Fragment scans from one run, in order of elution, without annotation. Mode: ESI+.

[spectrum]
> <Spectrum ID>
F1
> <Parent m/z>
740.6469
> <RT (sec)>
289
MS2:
[343.161,133]
[368.369,121]
[396.237,430]
[397.119,248]
[398.138,244]
[412.110,999]
[413.130,210]
[414.113,378]
[430.131,201]
[432.123,283]
[433.126,195]
[440.838,138]
[558.274,313]
[559.185,127]
[573.840,187]
[577.323,252]
[592.218,388]
[594.281,986]
[594.410,263]
[595.042,124]
[595.291,262]
[663.115,134]
[675.086,247]
[693.334,133]
[702.965,139]
[720.397,313]
[721.388,338]
[738.509,916]

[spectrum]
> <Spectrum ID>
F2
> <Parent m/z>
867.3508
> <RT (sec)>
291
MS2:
[394.114,24]
[396.129,41]
[412.173,220]
[413.141,56]
[414.154,163]
[501.978,31]
[574.215,21]
[576.363,64]
[577.303,21]
[594.139,24]
[621.489,22]
[622.915,31]
[720.401,519]
[720.549,92]
[721.407,271]
[721.621,38]
[722.433,999]
[723.390,313]
[797.868,27]
[848.441,24]
[849.074,22]
[850.537,79]

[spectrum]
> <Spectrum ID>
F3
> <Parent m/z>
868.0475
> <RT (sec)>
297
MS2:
[378.149,366]
[379.086,38]
[396.178,106]
[397.179,21]
[412.115,50]
[414.142,214]
[415.163,45]
[576.280,69]
[577.221,26]
[704.418,40]
[720.404,113]
[720.558,31]
[721.435,46]
[722.432,999]
[722.798,40]
[723.429,582]
[724.603,21]
[804.054,21]
[849.304,26]
[850.544,379]
[851.519,104]
[866.519,106]

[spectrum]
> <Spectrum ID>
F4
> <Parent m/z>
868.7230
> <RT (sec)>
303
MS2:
[378.117,89]
[379.153,26]
[394.096,32]
[396.161,106]
[397.203,21]
[398.140,67]
[412.168,29]
[414.198,250]
[415.182,51]
[416.164,49]
[576.316,23]
[578.263,20]
[704.423,42]
[705.290,57]
[706.441,74]
[707.370,33]
[720.437,79]
[721.407,41]
[722.415,999]
[723.382,443]
[724.449,311]
[746.441,22]
[850.499,247]
[850.679,48]
[851.533,136]
[852.402,38]
[866.549,227]

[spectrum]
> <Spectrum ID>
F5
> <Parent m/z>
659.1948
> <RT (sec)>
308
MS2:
[194.865,28]
[244.897,67]
[339.798,47]
[340.862,999]
[341.932,171]
[376.835,39]
[411.835,26]
[416.866,24]
[428.054,63]
[442.960,26]
[444.959,51]
[446.514,25]
[454.155,62]
[497.897,36]
[585.947,51]
[597.196,103]
[613.059,43]
[620.962,44]
[621.932,58]
[623.055,24]
[625.460,31]
[638.491,79]
[639.116,35]
[640.030,59]
[641.029,103]
[642.293,27]
[655.615,40]
[657.522,47]

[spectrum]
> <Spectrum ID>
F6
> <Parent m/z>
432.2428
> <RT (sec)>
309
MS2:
[130.990,141]
[148.989,100]
[151.865,90]
[152.970,110]
[166.101,114]
[195.202,167]
[197.050,198]
[200.941,185]
[205.116,97]
[209.042,111]
[226.088,100]
[236.014,166]
[250.147,150]
[251.031,254]
[268.994,193]
[305.990,160]
[366.147,102]
[377.060,88]
[386.162,127]
[394.203,170]
[395.080,185]
[395.897,115]
[403.666,151]
[412.122,999]
[413.104,496]
[414.125,289]
[415.190,165]
[430.207,300]

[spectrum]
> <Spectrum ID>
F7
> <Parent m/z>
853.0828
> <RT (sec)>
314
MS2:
[380.244,40]
[398.195,234]
[399.212,70]
[560.351,34]
[561.330,30]
[706.460,999]
[706.749,33]
[707.406,444]
[708.425,114]

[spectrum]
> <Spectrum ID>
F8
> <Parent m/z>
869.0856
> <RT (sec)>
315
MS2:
[380.127,71]
[398.182,683]
[399.231,144]
[400.145,31]
[452.202,21]
[560.329,75]
[561.275,22]
[706.436,999]
[707.436,353]
[708.432,87]
[722.447,919]
[723.443,440]
[724.408,97]

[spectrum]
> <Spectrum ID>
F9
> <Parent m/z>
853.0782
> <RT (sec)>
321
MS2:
[380.222,36]
[398.161,260]
[399.221,66]
[560.311,45]
[706.467,999]
[706.790,29]
[707.416,448]
[708.404,101]

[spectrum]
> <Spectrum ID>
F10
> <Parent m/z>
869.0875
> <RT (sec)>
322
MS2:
[366.174,21]
[380.239,41]
[398.237,190]
[399.194,55]
[560.371,55]
[706.457,910]
[707.410,327]
[707.587,47]
[708.462,120]
[722.450,999]
[723.408,469]
[724.394,105]

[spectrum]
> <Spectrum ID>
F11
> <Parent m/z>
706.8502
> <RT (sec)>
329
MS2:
[380.176,61]
[381.146,22]
[398.153,355]
[399.179,91]
[560.301,999]
[561.303,434]
[562.344,50]
[688.334,29]
[689.435,22]
[704.392,31]

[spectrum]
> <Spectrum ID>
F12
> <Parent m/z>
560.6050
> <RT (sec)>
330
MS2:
[157.033,33]
[325.990,40]
[351.959,24]
[366.138,58]
[380.151,177]
[380.835,35]
[381.216,34]
[385.085,24]
[398.144,999]
[399.113,306]
[425.797,44]
[440.203,23]
[441.304,48]
[443.928,23]
[458.961,47]
[478.159,32]
[489.022,42]
[508.908,37]
[514.003,41]
[531.266,47]
[531.872,33]
[540.269,27]
[541.116,47]
[542.257,598]
[543.258,185]
[543.928,24]
[545.180,30]
[558.237,46]

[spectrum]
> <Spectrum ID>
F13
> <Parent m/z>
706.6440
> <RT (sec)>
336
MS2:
[288.834,25]
[345.272,29]
[380.138,101]
[381.156,35]
[384.200,32]
[396.134,34]
[398.166,409]
[399.087,89]
[400.206,33]
[401.747,25]
[528.221,39]
[558.349,142]
[559.262,43]
[560.278,999]
[561.317,427]
[562.256,48]
[563.330,42]
[586.412,55]
[587.389,48]
[606.585,25]
[615.533,30]
[630.412,53]
[645.184,24]
[674.350,175]
[675.352,38]
[688.371,45]
[704.340,150]
[704.527,25]

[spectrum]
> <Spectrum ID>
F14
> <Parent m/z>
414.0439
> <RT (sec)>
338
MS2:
[126.038,94]
[128.111,57]
[155.029,92]
[157.106,45]
[162.006,73]
[163.036,72]
[173.067,144]
[178.029,64]
[204.019,73]
[206.131,49]
[225.160,50]
[234.113,53]
[236.013,92]
[251.174,60]
[267.047,271]
[269.029,72]
[272.149,77]
[356.129,46]
[368.082,52]
[380.080,46]
[382.093,212]
[384.154,59]
[394.124,279]
[395.025,105]
[396.170,837]
[397.114,796]
[398.112,91]
[412.142,999]

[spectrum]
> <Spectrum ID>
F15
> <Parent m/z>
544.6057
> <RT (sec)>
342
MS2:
[157.047,21]
[159.022,30]
[170.977,28]
[236.943,72]
[237.971,58]
[239.041,54]
[253.047,44]
[310.209,39]
[328.959,26]
[353.109,21]
[366.059,99]
[367.154,55]
[380.114,217]
[380.242,50]
[381.143,37]
[384.113,65]
[396.178,34]
[398.154,999]
[399.177,343]
[412.267,35]
[413.076,49]
[440.153,50]
[449.928,25]
[509.882,24]
[524.104,25]
[526.103,22]
[528.115,24]
[535.991,50]

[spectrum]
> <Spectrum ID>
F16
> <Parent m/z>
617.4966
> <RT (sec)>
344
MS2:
[547.003,469]
[547.999,145]
[575.002,999]
[576.014,243]
[599.097,26]

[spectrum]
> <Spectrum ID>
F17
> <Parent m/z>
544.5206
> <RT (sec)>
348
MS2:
[236.943,38]
[333.928,25]
[341.772,26]
[345.834,27]
[361.960,24]
[366.212,21]
[367.116,24]
[380.204,104]
[381.181,127]
[384.834,32]
[396.126,54]
[398.166,189]
[427.956,22]
[440.175,999]
[441.191,211]
[442.239,57]
[465.478,35]
[470.240,20]
[500.085,23]
[506.116,32]
[514.194,38]
[524.148,27]
[525.103,31]
[526.058,79]
[542.287,173]

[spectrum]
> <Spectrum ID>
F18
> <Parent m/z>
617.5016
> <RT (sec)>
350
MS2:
[292.053,25]
[377.022,24]
[431.960,38]
[432.900,29]
[443.116,28]
[446.178,30]
[450.087,26]
[484.932,22]
[518.002,65]
[519.124,34]
[542.272,39]
[542.991,42]
[543.217,27]
[546.969,596]
[548.048,294]
[574.618,27]
[575.025,999]
[575.974,305]
[579.104,23]
[587.152,24]
[587.803,34]
[588.893,40]
[597.229,36]
[598.127,31]
[599.021,41]
[599.949,40]
[600.299,23]
[601.306,22]

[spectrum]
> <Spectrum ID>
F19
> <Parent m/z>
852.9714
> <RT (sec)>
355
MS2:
[380.154,23]
[398.135,226]
[399.095,39]
[560.357,28]
[706.453,999]
[707.400,399]
[708.406,121]

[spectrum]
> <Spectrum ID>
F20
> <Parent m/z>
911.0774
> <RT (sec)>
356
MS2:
[380.235,165]
[398.203,218]
[399.076,114]
[560.776,42]
[602.349,90]
[681.022,31]
[688.341,41]
[704.383,40]
[748.450,999]
[749.428,318]
[750.289,38]
[750.523,36]
[764.461,886]
[765.413,274]
[766.532,107]
[804.398,58]
[850.536,435]
[851.488,208]
[852.531,173]
[861.334,31]
[862.178,46]
[863.202,37]
[864.463,32]
[871.280,54]
[877.586,32]
[890.579,42]
[893.180,38]
[908.594,36]

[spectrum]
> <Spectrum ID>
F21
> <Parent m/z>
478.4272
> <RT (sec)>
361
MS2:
[198.991,22]
[380.152,999]
[381.153,264]
[382.079,21]
[398.158,452]
[399.092,118]
[400.192,41]
[459.133,34]

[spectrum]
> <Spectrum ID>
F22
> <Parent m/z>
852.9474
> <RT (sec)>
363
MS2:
[380.159,21]
[398.213,186]
[399.181,60]
[560.274,52]
[706.442,999]
[707.462,410]
[708.377,116]

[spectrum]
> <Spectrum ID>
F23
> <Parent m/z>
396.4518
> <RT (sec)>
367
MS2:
[128.054,124]
[129.054,105]
[133.106,107]
[140.991,65]
[142.026,200]
[143.040,179]
[145.063,161]
[148.046,107]
[150.081,436]
[152.093,611]
[156.036,102]
[157.016,354]
[158.034,65]
[162.091,184]
[164.056,650]
[165.147,75]
[166.120,999]
[167.097,152]
[171.050,213]
[178.057,179]
[185.041,138]
[192.128,168]
[213.064,165]
[325.131,284]
[366.090,77]
[378.104,159]
[380.138,141]
[381.174,189]

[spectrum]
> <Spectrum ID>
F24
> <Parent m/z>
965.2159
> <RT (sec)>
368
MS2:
[704.447,30]
[706.426,118]
[707.455,69]
[764.439,24]
[818.617,20]
[819.635,29]
[850.554,999]
[851.498,475]
[852.546,182]

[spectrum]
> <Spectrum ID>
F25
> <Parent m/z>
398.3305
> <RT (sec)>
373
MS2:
[115.022,126]
[126.116,113]
[127.940,201]
[129.019,236]
[133.098,286]
[142.048,185]
[145.077,179]
[151.022,205]
[157.120,414]
[158.995,106]
[169.115,142]
[170.959,362]
[175.053,212]
[197.014,125]
[219.240,285]
[226.147,133]
[253.048,259]
[254.177,172]
[296.990,161]
[327.123,608]
[328.115,192]
[328.342,141]
[335.929,314]
[377.991,133]
[380.117,361]
[382.099,999]
[383.148,157]
[396.185,164]

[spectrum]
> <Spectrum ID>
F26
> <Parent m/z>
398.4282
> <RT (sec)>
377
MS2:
[114.951,224]
[126.088,906]
[131.061,300]
[133.086,252]
[141.044,341]
[141.948,257]
[143.015,285]
[150.090,279]
[155.040,206]
[157.006,999]
[159.022,574]
[166.118,457]
[168.997,355]
[182.981,247]
[197.089,224]
[206.124,200]
[212.047,187]
[253.083,726]
[253.215,219]
[327.083,758]
[327.239,175]
[328.125,336]
[367.992,591]
[380.238,515]
[381.146,205]
[382.188,514]
[383.174,878]
[396.097,890]

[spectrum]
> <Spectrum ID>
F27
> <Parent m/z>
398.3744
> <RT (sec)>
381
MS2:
[126.090,532]
[127.935,194]
[142.035,403]
[142.956,231]
[144.955,192]
[147.092,288]
[157.014,508]
[159.017,569]
[162.068,240]
[163.033,166]
[164.094,262]
[165.052,270]
[166.036,142]
[182.995,259]
[198.003,159]
[211.030,224]
[253.074,669]
[327.131,999]
[354.126,161]
[368.085,994]
[369.020,404]
[374.803,163]
[378.376,154]
[380.169,312]
[380.939,233]
[382.052,605]
[383.092,695]
[396.158,501]

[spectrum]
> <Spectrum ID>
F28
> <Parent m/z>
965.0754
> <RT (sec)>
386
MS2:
[380.126,21]
[398.182,22]
[426.148,28]
[704.278,65]
[704.493,43]
[705.436,37]
[706.453,121]
[707.421,50]
[818.495,148]
[818.642,25]
[819.585,95]
[820.693,23]
[850.514,999]
[851.508,445]
[852.539,207]
[853.553,51]
[906.657,79]
[907.648,33]
[920.680,33]
[921.528,28]

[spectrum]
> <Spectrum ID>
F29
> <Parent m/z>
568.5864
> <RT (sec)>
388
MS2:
[281.003,999]
[282.002,144]
[507.136,42]
[523.205,25]
[525.202,758]
[526.183,214]
[551.177,29]

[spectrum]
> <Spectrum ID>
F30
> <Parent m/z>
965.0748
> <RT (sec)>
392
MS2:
[704.443,87]
[705.479,55]
[706.450,39]
[818.544,140]
[819.579,81]
[820.614,23]
[850.542,999]
[851.515,445]
[852.508,217]
[853.549,42]
[920.629,60]
[921.652,24]
[934.663,34]
[935.650,24]

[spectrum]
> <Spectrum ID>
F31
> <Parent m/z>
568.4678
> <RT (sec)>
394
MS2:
[233.053,93]
[280.982,999]
[282.071,341]
[283.053,201]
[294.147,105]
[308.084,99]
[309.043,126]
[355.012,108]
[368.880,138]
[403.929,126]
[438.907,122]
[463.147,237]
[491.055,122]
[507.107,115]
[507.807,199]
[509.119,181]
[510.175,220]
[512.960,152]
[525.175,972]
[526.236,246]
[527.179,154]
[530.460,92]
[534.022,91]
[547.725,172]
[548.122,221]
[548.675,150]
[550.205,157]
[551.169,125]

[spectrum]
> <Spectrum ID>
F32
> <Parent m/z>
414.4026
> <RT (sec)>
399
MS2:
[136.084,74]
[150.055,942]
[151.056,104]
[164.008,83]
[174.053,35]
[175.991,45]
[178.170,116]
[189.152,44]
[191.201,55]
[193.991,39]
[204.050,722]
[205.076,114]
[229.897,48]
[253.041,158]
[259.105,38]
[271.005,63]
[272.016,79]
[326.084,65]
[327.243,54]
[354.051,43]
[355.022,36]
[382.150,695]
[383.236,195]
[394.179,59]
[395.367,54]
[396.127,999]
[397.125,440]
[412.159,38]

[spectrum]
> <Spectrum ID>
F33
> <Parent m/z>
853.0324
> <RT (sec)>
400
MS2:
[360.900,31]
[381.172,33]
[398.201,116]
[399.138,51]
[400.157,20]
[440.710,21]
[489.928,33]
[523.180,27]
[535.001,27]
[538.085,23]
[560.374,31]
[570.871,22]
[641.055,22]
[706.405,999]
[707.434,399]
[708.401,76]
[712.585,26]
[735.993,26]
[751.866,26]
[771.078,61]
[790.334,20]
[794.866,23]
[806.179,42]
[810.647,42]
[832.802,36]
[835.414,26]
[843.147,40]

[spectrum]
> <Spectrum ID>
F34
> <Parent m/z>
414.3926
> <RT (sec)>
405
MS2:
[150.015,999]
[151.178,189]
[161.084,193]
[164.052,117]
[178.048,202]
[204.079,302]
[205.215,108]
[229.959,78]
[233.053,172]
[272.178,99]
[285.068,106]
[292.897,119]
[323.115,92]
[330.928,156]
[338.182,72]
[341.303,94]
[343.991,72]
[353.032,104]
[368.147,128]
[369.272,140]
[382.143,565]
[394.153,291]
[394.995,386]
[395.164,111]
[396.121,699]
[397.159,575]
[397.471,174]
[398.091,211]

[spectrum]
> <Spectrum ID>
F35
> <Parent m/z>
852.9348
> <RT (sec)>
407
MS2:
[380.124,26]
[398.109,128]
[399.124,83]
[418.054,21]
[529.991,21]
[560.251,27]
[561.462,22]
[641.053,24]
[699.172,29]
[706.432,999]
[707.428,419]
[708.369,98]
[714.304,24]
[717.116,21]
[726.303,25]
[754.665,40]
[800.391,22]
[805.003,26]
[806.709,22]
[807.341,34]
[831.978,23]
[833.616,23]
[835.679,22]

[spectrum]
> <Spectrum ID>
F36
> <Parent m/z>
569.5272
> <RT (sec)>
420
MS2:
[353.025,118]
[509.174,999]
[510.166,299]
[511.264,21]

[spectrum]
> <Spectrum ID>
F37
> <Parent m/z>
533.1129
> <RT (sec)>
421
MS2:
[219.080,65]
[351.959,232]
[362.085,43]
[367.910,424]
[368.911,67]
[383.085,45]
[398.199,48]
[418.043,46]
[436.006,189]
[436.842,78]
[454.936,56]
[466.681,53]
[470.903,56]
[472.017,86]
[472.921,80]
[476.897,46]
[481.804,43]
[485.947,41]
[487.041,94]
[495.169,70]
[504.014,51]
[513.004,64]
[513.278,58]
[514.370,44]
[514.956,999]
[515.948,134]
[516.208,45]
[516.966,43]

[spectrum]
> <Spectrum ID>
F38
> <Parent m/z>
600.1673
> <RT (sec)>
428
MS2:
[240.965,641]
[242.974,852]
[260.834,507]
[270.992,751]
[303.022,526]
[352.017,945]
[358.304,996]
[367.941,937]
[386.853,545]
[409.678,582]
[412.147,599]
[477.022,770]
[487.925,671]
[494.005,802]
[509.272,617]
[518.335,645]
[524.965,645]
[536.151,554]
[538.336,589]
[540.491,851]
[540.999,714]
[541.208,574]
[554.065,543]
[567.897,604]
[568.991,957]
[580.062,999]
[582.049,819]
[583.159,602]

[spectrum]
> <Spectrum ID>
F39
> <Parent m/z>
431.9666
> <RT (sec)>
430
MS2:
[141.147,156]
[179.893,246]
[247.000,148]
[273.006,782]
[274.006,179]
[278.241,206]
[298.678,154]
[310.006,375]
[312.180,142]
[338.743,234]
[338.941,226]
[339.399,153]
[348.022,191]
[357.221,295]
[360.089,274]
[379.064,266]
[383.923,188]
[384.155,148]
[386.149,275]
[396.930,430]
[397.164,191]
[397.903,187]
[402.997,209]
[412.055,999]
[412.246,187]
[413.043,483]
[414.018,532]
[415.056,635]

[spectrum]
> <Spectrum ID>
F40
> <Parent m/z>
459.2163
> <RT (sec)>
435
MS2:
[187.009,75]
[206.959,57]
[211.031,69]
[227.051,71]
[257.170,71]
[272.710,69]
[274.896,56]
[277.055,64]
[278.133,118]
[285.226,67]
[291.026,89]
[313.959,61]
[316.973,57]
[328.938,70]
[340.995,100]
[359.052,999]
[360.051,187]
[387.157,87]
[401.143,64]
[412.955,81]
[414.084,56]
[421.114,111]
[423.093,268]
[438.992,421]
[439.991,81]
[441.038,208]
[442.097,217]
[443.117,63]

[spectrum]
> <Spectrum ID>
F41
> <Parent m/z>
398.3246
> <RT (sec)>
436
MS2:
[130.959,341]
[133.021,326]
[141.991,297]
[150.897,375]
[152.040,411]
[157.053,398]
[209.834,310]
[225.934,240]
[240.116,353]
[253.991,368]
[255.084,437]
[280.990,244]
[281.991,999]
[287.084,406]
[295.147,282]
[299.147,221]
[309.928,487]
[340.178,368]
[353.875,244]
[363.920,338]
[367.084,415]
[369.834,232]
[377.968,387]
[378.231,504]
[379.078,456]
[379.992,316]
[381.116,584]
[382.897,296]

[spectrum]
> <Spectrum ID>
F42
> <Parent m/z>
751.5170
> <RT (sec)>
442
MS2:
[211.032,24]
[251.030,32]
[253.077,21]
[292.055,34]
[304.016,27]
[312.120,21]
[322.038,26]
[329.987,24]
[340.018,999]
[341.037,100]
[358.013,496]
[358.986,71]
[360.068,23]
[375.930,110]
[376.289,22]
[376.987,68]
[377.404,42]
[377.947,43]
[715.251,43]
[732.830,22]
[733.266,30]
[734.103,26]

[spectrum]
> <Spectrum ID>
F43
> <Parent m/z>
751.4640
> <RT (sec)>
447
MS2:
[245.209,22]
[248.010,25]
[251.149,47]
[269.079,36]
[279.159,24]
[292.119,113]
[294.962,33]
[296.038,41]
[298.022,25]
[311.016,24]
[340.015,999]
[341.048,103]
[358.029,560]
[359.067,79]
[376.063,72]
[376.927,32]
[377.307,25]
[377.995,53]
[379.103,34]
[561.931,27]
[623.147,36]
[650.022,22]
[706.181,33]
[715.059,23]
[715.425,57]
[732.426,32]
[733.203,99]
[733.758,26]

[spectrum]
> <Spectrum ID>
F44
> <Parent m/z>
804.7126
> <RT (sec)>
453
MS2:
[354.919,44]
[384.936,34]
[630.219,154]
[631.195,46]
[686.185,34]
[687.215,108]
[688.185,61]
[700.272,56]
[701.274,32]
[717.317,206]
[718.334,111]
[726.025,33]
[726.331,31]
[727.228,57]
[730.139,36]
[744.255,158]
[745.286,187]
[754.257,32]
[755.223,31]
[756.247,452]
[757.237,232]
[772.306,53]
[773.298,56]
[774.275,999]
[775.271,519]
[784.240,59]
[786.262,170]
[787.287,101]

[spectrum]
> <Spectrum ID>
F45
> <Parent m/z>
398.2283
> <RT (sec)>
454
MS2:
[178.991,329]
[191.084,285]
[194.990,324]
[196.990,544]
[204.053,448]
[206.834,599]
[211.084,319]
[215.928,375]
[218.022,500]
[241.272,368]
[269.104,591]
[276.240,398]
[284.834,349]
[309.087,360]
[310.105,743]
[316.022,298]
[324.117,969]
[339.089,687]
[340.043,769]
[352.022,789]
[363.028,588]
[367.902,453]
[375.141,464]
[380.082,299]
[381.069,999]
[382.084,345]
[383.919,296]
[392.084,534]

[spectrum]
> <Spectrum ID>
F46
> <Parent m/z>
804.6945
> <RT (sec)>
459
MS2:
[319.991,188]
[404.068,389]
[413.953,280]
[423.075,309]
[427.878,237]
[435.747,201]
[550.588,258]
[553.303,175]
[569.164,207]
[581.648,186]
[595.159,171]
[659.179,170]
[688.272,255]
[692.338,287]
[698.907,267]
[706.398,229]
[715.234,192]
[718.212,273]
[727.197,199]
[745.299,616]
[755.361,250]
[756.210,265]
[756.552,297]
[757.144,195]
[772.364,287]
[774.282,999]
[775.217,438]
[787.098,606]

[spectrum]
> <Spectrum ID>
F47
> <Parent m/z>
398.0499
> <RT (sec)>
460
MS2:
[119.084,846]
[130.926,196]
[145.021,145]
[176.897,340]
[222.991,530]
[239.115,999]
[243.115,274]
[255.959,597]
[258.959,192]
[277.054,730]
[281.178,167]
[282.030,699]
[283.928,244]
[285.335,469]
[292.887,871]
[299.040,313]
[310.179,582]
[326.958,151]
[333.834,528]
[350.928,551]
[353.866,310]
[356.897,208]
[360.960,611]
[361.835,678]
[363.220,877]
[366.990,379]
[380.209,223]
[385.045,170]

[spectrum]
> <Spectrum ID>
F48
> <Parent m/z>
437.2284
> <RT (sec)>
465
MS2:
[184.147,61]
[206.022,86]
[209.022,77]
[228.088,123]
[228.865,70]
[233.022,67]
[238.053,145]
[256.928,96]
[265.093,74]
[270.303,143]
[284.053,66]
[290.834,61]
[302.948,999]
[303.997,174]
[308.803,81]
[322.147,91]
[335.897,114]
[336.772,156]
[391.741,75]
[394.835,87]
[406.984,140]
[408.928,122]
[417.116,74]
[417.859,122]
[418.978,504]
[419.260,68]
[420.084,91]
[421.115,70]

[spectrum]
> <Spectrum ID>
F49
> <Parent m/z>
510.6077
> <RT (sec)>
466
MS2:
[217.881,29]
[236.006,45]
[259.022,23]
[302.087,37]
[346.897,24]
[368.130,27]
[374.772,26]
[377.005,47]
[394.129,205]
[395.084,96]
[395.385,30]
[396.126,999]
[397.157,322]
[398.198,55]
[418.681,21]
[422.867,24]
[436.084,24]
[450.030,29]
[473.034,29]
[476.147,23]
[477.022,21]
[490.170,64]
[490.933,30]
[492.010,32]
[492.553,29]
[494.155,120]
[494.272,32]

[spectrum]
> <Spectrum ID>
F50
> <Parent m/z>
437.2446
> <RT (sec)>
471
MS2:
[132.022,325]
[135.991,327]
[227.013,999]
[244.147,344]
[259.959,375]
[264.975,707]
[267.084,496]
[287.772,562]
[302.931,976]
[315.365,207]
[320.897,303]
[329.928,199]
[335.897,457]
[341.177,201]
[343.241,607]
[371.742,325]
[372.942,602]
[375.993,280]
[377.006,786]
[378.142,485]
[407.957,381]
[414.991,384]
[417.180,442]
[418.968,385]
[420.086,259]
[421.026,285]
[421.491,715]
[434.460,488]

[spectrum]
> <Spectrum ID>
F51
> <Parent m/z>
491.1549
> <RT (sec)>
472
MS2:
[175.035,125]
[227.108,190]
[246.860,159]
[261.803,136]
[312.905,121]
[413.841,334]
[428.861,241]
[429.854,274]
[430.997,130]
[431.892,119]
[442.956,261]
[443.888,735]
[444.833,413]
[446.848,999]
[447.831,359]
[457.809,199]
[458.803,197]
[460.879,226]
[461.895,286]
[462.817,322]
[463.206,181]
[463.830,131]
[471.057,344]
[472.873,993]
[473.892,346]
[474.111,249]
[475.887,970]
[476.928,412]

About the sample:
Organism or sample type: Fungi
Instrument: amaZon X
Preparation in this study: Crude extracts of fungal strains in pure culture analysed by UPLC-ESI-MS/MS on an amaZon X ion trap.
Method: UPLC-ESI-MS/MS, amaZon X
Setting: root endosphere isolate
Material: crude extract of pure fungal culture
Title: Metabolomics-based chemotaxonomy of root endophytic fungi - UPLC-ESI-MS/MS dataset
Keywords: Endophytes, Fungi
